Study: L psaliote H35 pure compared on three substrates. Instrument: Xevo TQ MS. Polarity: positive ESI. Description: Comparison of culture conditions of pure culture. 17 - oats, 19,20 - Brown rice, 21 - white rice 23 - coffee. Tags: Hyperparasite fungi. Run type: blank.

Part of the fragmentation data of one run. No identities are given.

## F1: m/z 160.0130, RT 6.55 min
MAJOR, 30-100%: 132.0807, 115.0535, 117.0590
MODERATE, 5-30%: 142.0640, 130.0633, 133.0651, 143.0741, 105.0683, 131.0930

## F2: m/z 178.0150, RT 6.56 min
MAJOR, 30-100%: 98.9625, 139.9906
MODERATE, 5-30%: 166.0772, 140.0514, 165.0698, 153.0700, 139.0521
MINOR, 0-5%: 96.9610

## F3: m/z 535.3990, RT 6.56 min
MAJOR, 30-100%: 262.2556, 250.2522

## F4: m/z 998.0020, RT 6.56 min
MAJOR, 30-100%: 499.4256, 160.0755, 500.4288
MODERATE, 5-30%: 482.3994, 177.1012

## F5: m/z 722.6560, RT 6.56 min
MAJOR, 30-100%: 460.3673, 690.4158, 461.3658, 442.3466, 348.1181
MODERATE, 5-30%: 442.3749, 498.3941, 480.3738, 283.2671, 722.6505, 443.3575, 592.3440, 591.3278, 669.3871, 346.1256, 348.1440, 144.0950, 685.4557, 707.4943, 236.1583, 608.3738, 637.4349, 580.4510, 475.3839, 685.4369, 541.1591, 689.3582, 705.5001

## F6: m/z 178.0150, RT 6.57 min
MAJOR, 30-100%: 98.9618, 139.9869, 166.0784
MODERATE, 5-30%: 165.0697, 140.0531, 167.0877, 139.0625, 152.0606, 128.0583, 162.0707, 153.0632, 136.0207

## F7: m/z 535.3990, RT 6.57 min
MAJOR, 30-100%: 364.7822, 262.2523, 283.1684, 507.3566, 262.2394

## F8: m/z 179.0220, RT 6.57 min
MAJOR, 30-100%: 98.9599, 139.9896, 165.0695, 140.0507, 100.9560
MODERATE, 5-30%: 155.0885, 152.0572, 141.9904, 166.0802, 168.0923, 141.0573, 152.0665
MINOR, 0-5%: 105.0650, 177.0602

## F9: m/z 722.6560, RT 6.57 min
MAJOR, 30-100%: 460.3570, 498.3784, 283.2590, 690.4177
MODERATE, 5-30%: 461.3671, 706.5823, 480.3644, 691.4158, 308.1361, 693.4686, 443.3514, 683.4266, 265.2486, 86.0930, 672.5152, 685.8411, 692.4246, 305.1497, 689.4471, 706.5404, 324.0985, 520.3964, 606.3627, 698.2770, 691.4427, 349.1591, 691.5389, 443.3299

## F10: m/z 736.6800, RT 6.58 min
MAJOR, 30-100%: 474.3786, 498.3793
MODERATE, 5-30%: 456.3672, 475.3827, 480.3672, 236.1488, 499.3854, 457.3730, 481.3768
MINOR, 0-5%: 476.3794

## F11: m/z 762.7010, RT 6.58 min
MAJOR, 30-100%: 498.3806, 500.3896, 482.3837, 480.3679, 236.1544
MODERATE, 5-30%: 499.3809, 481.3709, 501.3918, 722.4488, 184.0704, 236.1435, 543.8666, 639.4974, 690.4163, 723.4280, 760.5609, 622.3788, 760.5922, 710.9966, 700.5042, 722.4739, 484.4010, 760.6177, 482.3566, 81.0737, 483.3794, 750.4520, 185.0829

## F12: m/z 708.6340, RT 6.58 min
MAJOR, 30-100%: 474.3754, 276.2671, 510.4565, 446.3464, 236.1490, 262.2407, 454.3558, 348.2826
MODERATE, 5-30%: 472.3618, 460.3737, 498.3786, 461.3657, 499.3913, 456.3605, 447.3419, 520.3568, 473.3526, 528.6232, 530.4958, 480.3631, 159.0704, 245.2219, 481.3761, 479.4478, 259.2450, 556.4088, 277.2707, 345.1898

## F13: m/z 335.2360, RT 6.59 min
MAJOR, 30-100%: 251.1758
MODERATE, 5-30%: 209.1263, 252.1853, 195.1178, 237.1655, 317.1209, 256.1423, 171.0730, 157.0967, 265.1951, 181.0991, 277.1923, 184.1304, 223.1419, 182.1111, 93.0686, 194.0959, 132.0955, 185.1404, 294.0370, 195.1291
MINOR, 0-5%: 222.1378, 131.0792, 82.0753, 192.0838, 279.2086, 196.1181

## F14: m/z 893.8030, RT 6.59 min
MAJOR, 30-100%: 615.4617, 393.3117, 337.2334, 394.3133, 579.4249, 615.4404, 440.3484
MODERATE, 5-30%: 160.0752, 313.2411, 579.4617, 650.4571, 120.0946, 580.4464, 861.1237, 861.5375, 596.2812, 339.2331, 875.5426, 557.3256, 656.4641, 328.1584, 804.3289, 281.2009, 500.4131, 877.6718, 208.0669, 519.2859, 482.3993

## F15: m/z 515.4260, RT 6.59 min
MAJOR, 30-100%: 176.0697
MODERATE, 5-30%: 497.4101, 515.4215, 175.0613, 158.0604, 262.2543, 498.4011, 177.0726, 193.1036, 175.0864, 160.0759
MINOR, 0-5%: 191.0775

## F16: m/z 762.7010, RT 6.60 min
MAJOR, 30-100%: 498.3817, 499.3780, 501.3989, 482.3860, 500.3825, 480.3722, 236.1444
MODERATE, 5-30%: 500.4076, 498.4367, 481.3598, 722.4498, 144.1047, 722.4117, 369.2216, 483.3877, 499.4034, 316.1304, 719.2616, 502.3825, 760.6192, 502.4072, 236.2485, 489.2087, 184.0723, 382.2559, 762.6964, 401.2744, 470.2678

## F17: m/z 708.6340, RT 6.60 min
MAJOR, 30-100%: 446.3497, 276.2731, 474.3772, 510.4670, 253.2394, 456.3942, 456.3639, 529.4818, 472.3633
MODERATE, 5-30%: 530.4901, 528.4725, 277.2687, 165.1650, 409.2653, 468.3684, 454.3485, 452.3416, 154.0874, 270.0717, 448.3513, 693.5882, 308.2610, 475.3745, 253.2252, 454.3676, 427.2700, 573.4182, 556.4391

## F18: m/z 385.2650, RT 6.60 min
MAJOR, 30-100%: 89.0573, 368.3423, 347.0898, 330.1396, 357.1447, 124.0749, 342.9952, 297.0981, 327.1983, 327.1291, 344.1554, 185.0134, 263.2589, 318.0733, 281.1157

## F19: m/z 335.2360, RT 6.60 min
MAJOR, 30-100%: 251.1795
MODERATE, 5-30%: 277.1886, 235.1444, 252.1824, 265.1906, 319.2407, 266.1967, 81.0726, 199.1177, 280.1219, 145.1054, 296.1282, 317.1835, 295.1611, 200.1198, 308.2685, 211.1474, 235.1745, 335.2313, 165.0128, 254.1661, 184.1192, 294.2337, 297.1443, 93.0709, 249.1535, 275.1321, 173.1397

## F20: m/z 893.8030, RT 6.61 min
MAJOR, 30-100%: 393.3109, 337.2318, 615.4572, 599.5187, 878.9344, 394.3091, 373.1968, 613.4800
MODERATE, 5-30%: 579.4241, 277.2207, 231.2112, 601.4943, 121.0596, 133.1045, 269.1800, 518.1392, 877.6021, 614.4714, 268.1798, 395.3242, 596.4366, 525.3802, 891.7191, 540.4432, 447.3076, 373.0193, 664.5398, 616.4738

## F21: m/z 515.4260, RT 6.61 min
MAJOR, 30-100%: 176.0702
MODERATE, 5-30%: 262.2532, 175.0612, 497.4195, 497.4006, 498.4176, 263.2559, 177.0760, 160.0791, 130.0631, 498.3935, 175.0929, 147.0519, 174.0498
MINOR, 0-5%: 158.0586, 486.4055, 193.0915, 191.0797

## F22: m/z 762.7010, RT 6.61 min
MAJOR, 30-100%: 500.3922, 499.3859, 498.3753, 482.3846, 480.3602
MODERATE, 5-30%: 337.2724, 236.1567, 501.3979, 498.5028, 236.1421, 722.4232, 481.3759, 760.6140, 723.4384, 329.1544, 674.5320, 348.1429, 124.9980, 483.3828, 690.3727, 185.0786
MINOR, 0-5%: 482.4130, 387.1557

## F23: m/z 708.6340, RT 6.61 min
MAJOR, 30-100%: 510.4636, 474.3800, 276.2698, 252.2314, 446.3510, 475.3964, 566.4409, 528.4769, 447.3566, 236.1511, 456.3705, 276.2539, 277.2665
MODERATE, 5-30%: 137.0654, 446.3284, 511.4695, 460.3606, 479.3577, 473.3554, 482.4645, 480.3677, 498.3732, 472.3619, 691.5217, 366.2807, 428.3401, 366.2999, 528.5072

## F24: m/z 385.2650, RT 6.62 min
MAJOR, 30-100%: 252.0403, 295.2539, 301.0862, 354.2596, 332.1590, 133.1071, 356.1653, 247.0617, 354.2827, 161.1266, 366.3703, 271.1487, 159.1172, 186.0573, 235.1080, 368.1400

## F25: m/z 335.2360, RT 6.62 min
MAJOR, 30-100%: 251.1765
MODERATE, 5-30%: 195.1140, 235.1491, 265.1886, 199.1137, 173.1366, 197.1293, 157.1004, 170.0974, 252.1772, 238.1822, 319.2909, 97.0695, 169.0919, 252.1127, 295.1753, 279.1728, 209.1190, 293.2271, 306.2030, 223.1525, 225.1517, 281.2352, 318.1837, 320.2474, 263.1852, 220.1242, 223.1354

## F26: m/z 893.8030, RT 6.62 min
MAJOR, 30-100%: 615.4646, 579.4427, 393.3123, 320.0905, 337.2313, 616.4666
MODERATE, 5-30%: 618.4805, 836.5575, 580.4527, 394.3145, 579.4197, 877.7235, 599.5046, 318.2929, 735.6552, 779.5817, 96.0815, 599.5272, 465.6539, 617.4597, 891.6422, 486.2135, 503.3354, 877.5715, 524.3920, 614.5817, 93.0671, 516.2129

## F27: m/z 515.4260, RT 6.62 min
MAJOR, 30-100%: 176.0692, 262.2548
MODERATE, 5-30%: 497.4047, 192.0766, 177.0741, 158.0569, 175.0578, 175.0865, 498.3909, 499.3968, 263.2596, 497.4300, 193.0980, 498.4176, 146.0546, 163.0761, 133.0938, 411.1569, 245.2268, 261.1384, 264.2703
MINOR, 0-5%: 157.0779, 160.0782, 316.2599

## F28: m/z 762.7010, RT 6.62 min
MAJOR, 30-100%: 498.3726, 500.3861, 482.3890
MODERATE, 5-30%: 499.3791, 480.3631, 500.4116, 481.3611, 184.0793, 501.3885, 723.4201, 721.4663, 722.4382, 522.3033, 236.1510, 723.4528, 410.2427, 585.5167, 147.1196, 162.0952, 166.0777, 464.5050, 321.0851, 692.3988, 483.3014, 480.5482, 144.1046, 479.3748, 502.2110

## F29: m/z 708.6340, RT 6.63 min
MAJOR, 30-100%: 474.3799, 460.3659, 276.2641, 446.3453, 511.4763, 510.4558, 472.3574, 236.1522, 252.2341, 276.2762, 348.2927, 512.4846, 428.3293
MODERATE, 5-30%: 480.3701, 483.4639, 531.4916, 440.3121, 253.2289, 259.2331, 424.2339, 692.6594, 528.4650, 528.4885, 460.9069, 498.4647, 607.3896, 529.4826, 689.5983

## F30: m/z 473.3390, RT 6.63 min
MAJOR, 30-100%: 473.3456
MODERATE, 5-30%: 456.3693
MINOR, 0-5%: 236.1572, 431.2891, 309.1069, 253.1595, 309.3222, 150.0617, 439.3143, 220.0705, 263.0820, 464.2451, 264.1746, 444.4273, 164.0439, 275.1829, 208.1159, 429.3066, 184.1113
